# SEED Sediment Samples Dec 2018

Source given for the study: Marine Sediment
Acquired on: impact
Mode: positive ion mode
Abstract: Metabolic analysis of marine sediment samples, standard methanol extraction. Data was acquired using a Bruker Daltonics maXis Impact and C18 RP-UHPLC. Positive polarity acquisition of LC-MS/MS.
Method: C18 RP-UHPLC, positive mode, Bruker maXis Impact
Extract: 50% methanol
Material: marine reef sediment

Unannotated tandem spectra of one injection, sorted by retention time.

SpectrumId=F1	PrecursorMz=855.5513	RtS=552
158.9630|2366
174.9545|1124
200.9525|2178
216.9252|984
226.9521|4216
242.9423|773
310.9294|2201
336.9283|797
378.9183|3801
446.9019|2856
456.8394|1015
514.7943|890
514.8858|1554
582.8780|632
706.9234|1069
720.4687|593
818.5325|1077
819.5425|859
820.0267|734
855.5556|10000

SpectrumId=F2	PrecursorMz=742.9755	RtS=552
90.9752|520
128.9533|568
140.0682|623
158.9628|2286
200.9523|10000
201.9581|623
216.9246|1492
226.9493|1526
336.9272|3833
404.9128|999
708.4643|753
708.9779|876
709.4805|520
718.7855|2184
719.1191|1683
719.4429|1499
719.7971|869
742.9739|1978

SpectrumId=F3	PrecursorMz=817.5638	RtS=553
158.9636|147
200.9506|167
216.9199|89
226.9507|179
342.8855|58
352.9007|120
378.9143|111
410.8562|82
817.5649|10000

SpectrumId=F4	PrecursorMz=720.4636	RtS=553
158.9658|1471
174.9523|888
200.9512|1160
226.9496|1923
242.9400|512
252.8762|1242
268.9639|419
310.9285|1628
320.8639|741
346.7897|479
378.8229|446
378.9131|1307
388.8488|425
686.4542|501
700.0990|594
700.7727|425
718.7798|3643
720.4655|10000

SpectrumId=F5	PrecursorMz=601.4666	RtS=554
90.9738|450
158.9624|342
190.9248|450
192.9222|234
200.9511|3464
216.9216|283
226.9512|298
258.9112|234
326.8934|310
598.3972|818
598.9070|485
599.4032|330
601.4648|10000

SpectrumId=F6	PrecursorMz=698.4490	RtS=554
90.9751|242
158.9633|871
200.9529|447
206.8963|148
216.9238|139
218.9202|148
226.9514|1914
227.2012|251
294.9371|158
310.9263|147
362.8545|150
362.9408|178
430.9106|154
674.7635|213
675.0892|394
675.4160|165
698.4486|10000

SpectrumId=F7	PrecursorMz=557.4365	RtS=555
80.9482|333
90.9760|476
158.9643|1353
200.9506|342
216.9233|776
218.9212|699
226.9497|1240
294.8662|253
554.3813|833
554.8812|598
555.3748|297
557.4409|10000

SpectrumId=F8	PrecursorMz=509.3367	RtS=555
158.9639|1147
184.8910|2177
256.2628|10000
274.2719|1118
283.2646|7544
507.3281|1250
509.3314|1676

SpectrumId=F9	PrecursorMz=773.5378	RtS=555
90.9761|91
158.9646|174
200.9527|124
216.9178|55
226.9520|653
234.9058|63
310.9265|80
336.9254|69
362.8509|81
362.9238|135
368.8819|80
378.9137|50
404.9125|71
430.8408|91
430.9107|52
773.5383|10000

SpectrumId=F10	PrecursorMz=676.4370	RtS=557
158.9609|361
200.9509|4260
216.9199|587
218.9176|218
226.9527|587
227.2003|458
264.9331|288
336.9252|959
404.9201|367
656.0892|391
656.7459|345
674.7567|1049
676.4376|10000

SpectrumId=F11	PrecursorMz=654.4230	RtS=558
174.9561|178
185.8930|99
200.9496|208
216.9247|143
226.9524|191
227.1991|302
242.9409|127
252.8849|86
254.8768|95
310.9247|85
654.4219|10000

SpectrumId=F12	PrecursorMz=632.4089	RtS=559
158.9641|81
226.9497|195
227.1994|244
612.0577|60
612.3940|89
632.4097|10000

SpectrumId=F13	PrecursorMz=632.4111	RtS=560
158.9639|239
226.9495|383
227.1996|240
294.8647|65
612.0606|59
612.3883|91
632.4099|10000

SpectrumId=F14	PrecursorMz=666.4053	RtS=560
90.9732|481
158.9652|1787
200.9534|3711
216.9183|715
226.9515|2524
258.9176|508
311.2901|1333
326.8932|403
336.9229|481
394.8816|362
496.2827|389
597.3499|385
632.4116|10000
632.9109|9395
633.4134|2698
633.9139|875
646.0739|444
663.4303|1837
663.9407|348
664.4354|1617
666.4123|458

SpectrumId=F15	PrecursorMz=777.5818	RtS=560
158.9630|319
200.9506|2073
218.9196|480
226.9524|1038
232.9099|580
285.0419|329
310.8330|490
310.9300|354
312.8272|387
336.9290|1293
368.8852|788
468.1097|365
610.3878|677
610.8871|329
708.1667|494
709.1708|322
774.4084|390
774.5114|3354
775.0101|2847
775.5538|10000
776.0082|931
777.5811|6421

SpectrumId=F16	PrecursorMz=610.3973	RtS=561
200.9518|454
227.2008|183
336.9264|66
610.3976|10000

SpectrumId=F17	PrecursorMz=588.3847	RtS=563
227.2006|181
588.3839|10000

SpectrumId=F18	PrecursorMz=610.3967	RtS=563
64.9774|501
200.9521|10000
216.9196|475
226.9540|512
336.9270|1318
610.3970|7158

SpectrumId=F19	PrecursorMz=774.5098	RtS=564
90.9774|227
158.9625|858
174.9526|304
200.9511|1097
216.9229|164
226.9512|2334
232.9121|370
252.8768|162
294.9397|318
310.9250|154
320.8607|259
336.9308|263
362.8506|160
362.9268|478
378.9212|196
404.9122|298
430.9211|202
625.3880|1212
625.8871|860
626.3868|281
626.8888|200
771.5144|229
772.0290|287
774.5099|10000

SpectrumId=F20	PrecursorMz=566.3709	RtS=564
158.9629|87
226.9507|134
227.2012|108
566.3706|10000

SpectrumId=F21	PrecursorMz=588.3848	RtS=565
158.9628|161
184.8881|335
190.9195|218
200.9510|922
216.9216|245
226.9500|476
227.1964|145
252.8753|362
320.8587|242
346.7887|147
588.3829|10000

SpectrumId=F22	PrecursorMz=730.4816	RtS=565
90.9756|113
158.9691|121
200.9502|234
216.9214|82
218.9195|75
226.9498|300
227.9569|72
252.8746|365
320.8676|242
388.8462|259
456.8418|111
524.8246|91
566.3681|244
581.3596|1919
581.8577|1038
582.3658|504
582.8496|78
730.4822|10000

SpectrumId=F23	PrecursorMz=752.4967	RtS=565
80.9472|234
158.9658|641
216.9212|992
218.9174|423
226.9508|1515
252.8687|228
310.9269|244
336.9276|212
342.8757|262
352.8986|359
420.8856|273
497.3428|325
559.3561|193
585.3987|271
603.3702|530
603.8723|375
686.4572|214
709.3668|266
752.4962|10000

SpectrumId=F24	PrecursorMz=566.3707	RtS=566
80.9482|55
90.9766|571
158.9631|1040
184.8874|231
200.9538|118
226.8756|144
226.9513|1411
227.2009|191
244.8399|53
252.8745|53
282.2816|78
294.8666|113
310.3105|62
312.3291|77
346.7830|58
563.3835|96
566.3698|10000

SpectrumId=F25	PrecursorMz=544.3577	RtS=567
200.9533|61
216.9217|50
227.2013|83
544.3574|10000

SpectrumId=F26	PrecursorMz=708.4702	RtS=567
158.9648|421
174.9507|222
200.9525|2352
216.9191|313
226.9518|953
310.9281|266
336.9254|377
368.8830|235
378.9144|227
409.2870|227
436.8894|233
497.3490|377
544.3541|438
559.3462|1050
559.8468|701
708.4686|10000

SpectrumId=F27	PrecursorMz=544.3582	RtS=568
80.9487|65
90.9751|105
158.9651|61
184.8872|92
200.9529|465
206.8943|73
216.9204|183
226.8755|94
226.9474|85
227.1996|62
252.8750|209
544.3572|10000

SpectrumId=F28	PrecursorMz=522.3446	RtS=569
184.8882|134
200.9520|65
226.9530|58
227.1986|120
252.8748|158
320.8601|73
522.3440|10000

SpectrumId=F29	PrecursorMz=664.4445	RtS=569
90.9765|455
158.9651|944
200.9518|2246
226.9511|1979
252.8744|264
311.2896|455
320.8610|330
326.8980|451
515.3192|1742
515.8254|1038
516.3290|298
551.3307|271
664.4451|10000

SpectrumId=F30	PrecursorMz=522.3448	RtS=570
64.9806|91
184.8879|580
218.9222|87
226.9470|135
227.1994|178
252.8743|366
320.8691|86
522.3439|10000
